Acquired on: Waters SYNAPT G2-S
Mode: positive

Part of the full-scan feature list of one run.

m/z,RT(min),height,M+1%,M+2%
830.4037,9.87,5.8e3,-,-
799.3936,9.99,6.4e3,-,-
841.3856,9.99,5.5e3,-,-
816.4015,10.08,5.7e3,-,-
829.4087,10.15,7.5e3,-,-
842.4247,10.15,6.4e3,-,-
822.1404,10.15,5.7e3,-,-
842.8452,10.23,5.2e3,-,-
792.4291,10.29,5.8e3,-,-
781.4035,10.29,4.8e3,-,-
840.4436,10.29,4.7e3,-,-
848.3599,10.38,7.3e3,-,-
826.4027,10.38,7.0e3,-,-
812.4224,10.59,2.1e3,-,-
574.2137,10.65,4.4e3,-,-
838.5573,10.65,3.8e3,-,-
848.8331,10.65,3.3e3,-,-
847.4848,10.65,3.2e3,-,-
846.7245,10.65,3.2e3,-,-
829.2992,10.65,3.1e3,-,-
836.9068,10.65,2.7e3,-,-
819.9289,10.74,4.7e3,-,-
814.3990,10.74,4.2e3,-,-
839.7170,10.74,3.6e3,-,-
838.9030,10.74,3.0e3,-,-
838.1954,10.74,2.9e3,-,-
844.5744,10.80,5.4e3,-,-
763.3971,10.80,5.4e3,-,-
846.1742,10.80,5.2e3,-,-
763.2751,10.80,4.2e3,-,-
843.3156,10.80,4.1e3,-,-
848.2814,10.80,3.9e3,-,-
842.1859,10.80,3.4e3,-,-
839.4266,10.80,3.3e3,-,-
844.7547,10.80,3.0e3,-,-
489.3154,11.01,7.0e3,-,-
366.1376,11.01,5.3e3,-,-
831.4335,11.01,4.7e3,-,-
161.1321,11.16,5.0e3,-,-
513.3133,11.16,4.7e3,-,-
